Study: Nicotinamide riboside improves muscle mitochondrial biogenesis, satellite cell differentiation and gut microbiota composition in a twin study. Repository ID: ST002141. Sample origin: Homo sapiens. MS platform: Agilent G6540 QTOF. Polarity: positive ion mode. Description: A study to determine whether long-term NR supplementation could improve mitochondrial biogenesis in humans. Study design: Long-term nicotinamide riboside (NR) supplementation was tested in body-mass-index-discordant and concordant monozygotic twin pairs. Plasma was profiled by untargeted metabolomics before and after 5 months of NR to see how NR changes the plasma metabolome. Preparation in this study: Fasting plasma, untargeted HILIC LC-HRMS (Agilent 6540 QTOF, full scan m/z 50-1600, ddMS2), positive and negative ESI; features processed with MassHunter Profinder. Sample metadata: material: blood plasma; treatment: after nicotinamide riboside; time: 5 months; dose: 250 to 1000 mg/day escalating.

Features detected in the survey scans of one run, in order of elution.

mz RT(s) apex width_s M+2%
344.229 147 4.1e2 16 -
322.285 147 6.8e2 15 -
229.196 147 6.5e2 7 -
156.113 147 6.2e2 7 -
234.221 147 5.2e2 14 -
185.164 147 4.8e2 10 -
111.091 147 4.1e2 15 -
326.146 148 1.0e3 4 -
702.536 148 8.4e2 6 -
351.329 148 6.9e2 11 -
454.375 148 4.2e2 17 -
325.201 148 6.3e2 3 -
227.175 149 1.0e3 5 -
469.393 149 8.2e2 48 -
199.131 149 6.0e2 6 -
316.319 149 5.6e2 6 -
309.299 149 3.9e2 10 -
266.220 150 8.4e2 3 -
181.169 150 4.9e2 9 -
430.295 150 9.7e2 5 -
239.149 150 7.7e2 10 -
158.964 150 5.2e2 7 -
665.462 150 4.3e2 11 -
244.263 150 4.3e2 7 -
510.354 150 4.0e2 9 -
448.305 151 1.6e3 5 -
158.117 151 1.1e3 3 -
222.112 151 4.1e2 9 -
488.297 152 1.5e3 6 -
466.316 152 1.2e3 7 -
168.123 152 9.7e2 4 -
109.075 152 7.7e2 5 -
385.349 152 6.6e2 20 -
153.139 153 5.7e2 3 -
266.171 153 4.4e2 4 -
62.929 153 4.2e2 4 -
457.163 153 4.0e2 6 -
484.382 153 3.9e2 14 -
279.170 154 1.2e3 4 -
409.370 154 8.7e2 7 -
195.149 154 5.7e2 15 -
319.282 154 4.7e2 8 -
114.128 154 4.3e2 4 -
122.081 155 1.7e3 7 -
189.160 155 9.3e2 4 -
199.129 155 7.9e2 10 -
322.285 155 6.1e2 8 -
257.223 155 5.9e2 14 -
330.098 155 5.5e2 11 -
242.221 155 4.0e2 4 -
359.122 155 1.2e3 7 -
382.377 155 8.1e2 8 -
707.491 155 7.1e2 21 -
386.124 155 6.1e2 18 -
266.223 155 6.0e2 6 -
454.374 155 5.3e2 6 -
364.306 155 4.9e2 13 -
259.014 156 1.7e3 6 -
337.142 156 1.5e3 9 -
382.380 156 9.3e2 9 -
250.179 156 5.7e2 6 -
105.042 156 5.6e2 4 -
302.199 156 5.6e2 2 -
139.049 156 5.5e2 15 -
300.038 156 5.0e2 6 -
214.182 156 4.2e2 5 -
360.323 156 4.1e2 4 -
190.051 156 2.1e3 4 -
237.232 156 8.1e2 2 -
187.058 156 7.5e2 3 -
262.253 156 6.1e2 26 -
234.222 156 5.5e2 10 -
142.096 156 5.3e2 7 -
428.383 157 7.0e2 31 -
131.162 157 5.7e2 6 -
347.314 157 4.4e2 13 -
223.217 157 4.0e2 8 -
227.175 158 1.3e3 21 -
408.180 158 4.6e2 4 -
440.382 158 5.1e2 10 -
300.203 158 4.8e2 6 -
408.330 158 4.5e2 9 -
334.136 159 4.9e2 7 -
136.051 159 4.8e2 10 -
231.084 159 8.6e2 5 -
710.204 159 5.1e2 36 -
208.134 159 5.1e2 10 -
251.184 159 4.1e2 4 -
288.088 159 3.9e2 11 -
209.103 160 1.3e3 2 -
226.127 160 6.6e2 3 -
290.284 161 6.7e2 8 -
239.151 161 6.4e2 4 -
162.128 161 5.8e2 9 -
309.297 161 5.7e2 18 -
283.177 161 4.5e2 7 -
213.196 161 4.1e2 6 -
285.298 161 9.8e2 9 -
316.319 161 8.3e2 5 -
289.292 161 4.5e2 13 -
212.143 162 1.4e3 34 -
469.389 162 5.0e2 6 -
406.201 162 4.2e2 8 -
406.324 163 3.9e2 7 -
242.221 163 1.0e3 3 -
181.133 163 7.7e2 5 -
274.016 163 6.1e2 9 -
312.157 163 5.7e2 18 -
280.238 163 3.9e2 4 -
644.495 164 8.5e2 50 -
114.091 164 5.2e2 7 -
251.157 164 4.9e2 4 -
708.496 164 4.7e2 4 -
675.675 164 4.5e2 32 -
192.101 164 7.7e2 5 -
425.367 165 8.3e2 10 -
243.205 165 5.5e2 4 -
172.097 165 4.7e2 7 -
131.162 165 4.0e2 5 -
266.223 166 6.0e2 34 -
236.939 166 6.0e2 14 -
199.126 166 5.1e2 5 -
229.198 166 5.0e2 2 -
182.985 166 4.2e2 8 -
288.224 166 4.0e2 7 -
440.377 166 4.5e2 6 -
174.124 167 3.9e2 6 -
490.206 167 9.5e2 5 -
628.500 167 6.4e2 10 -
239.149 168 1.0e3 20 -
364.197 168 8.8e2 4 -
513.419 168 7.0e2 36 -
213.143 168 6.4e2 12 -
133.077 168 6.3e2 15 -
144.102 168 6.1e2 5 -
137.046 168 4.4e2 3 -
566.570 168 4.3e2 12 -
164.128 169 1.3e3 3 -
359.124 169 8.5e2 32 -
601.471 169 5.2e2 21 -
193.142 169 7.5e2 9 -
266.174 169 4.2e2 6 -
440.357 169 4.0e2 5 -
615.486 170 7.3e2 16 -
565.566 170 7.0e2 26 -
428.383 170 6.0e2 27 -
123.055 170 5.3e2 8 -
365.343 170 5.3e2 20 -
173.129 170 4.9e2 5 -
306.278 170 4.5e2 10 -
158.117 170 1.5e3 5 -
887.564 170 1.2e3 5 -
931.527 170 1.0e3 4 28
378.325 170 6.8e2 9 -
274.017 170 6.1e2 6 -
139.050 170 4.5e2 26 -
263.107 170 4.1e2 6 -
710.211 170 4.1e2 9 -
352.321 170 3.9e2 8 -
129.102 171 9.2e2 10 -
158.068 171 8.7e2 36 -
229.197 171 5.8e2 16 -
208.133 171 5.5e2 5 -
162.127 171 5.4e2 8 -
382.379 172 7.8e2 8 -
625.520 172 6.5e2 7 -
157.169 172 4.4e2 9 -
199.129 172 8.2e2 33 -
213.195 172 6.2e2 5 -
440.385 172 4.5e2 7 -
195.149 173 4.9e2 9 -
454.370 173 4.8e2 4 -
528.433 173 4.7e2 5 -
131.161 173 4.3e2 10 -
396.357 173 4.1e2 10 -
180.103 174 7.4e2 6 -
392.288 174 4.3e2 7 -
351.328 175 6.2e2 13 -
214.181 175 5.2e2 20 -
224.175 175 4.7e2 7 -
312.326 175 1.3e3 30 -
136.049 175 4.6e2 13 -
335.280 175 4.4e2 13 -
391.283 176 7.0e2 35 -
688.518 176 4.6e2 23 -
398.375 176 4.5e2 16 -
210.160 176 4.3e2 4 -
145.133 177 9.2e2 4 -
251.157 177 4.2e2 17 -
209.161 177 4.2e2 6 -
266.171 177 3.9e2 10 -
337.142 177 9.2e2 18 -
604.384 177 6.6e2 13 -
679.510 177 6.1e2 27 -
251.187 177 5.4e2 8 -
280.236 177 5.1e2 9 -
265.115 177 4.8e2 5 -
409.374 178 6.8e2 7 -
322.283 178 5.7e2 12 -
903.498 178 4.9e2 3 -
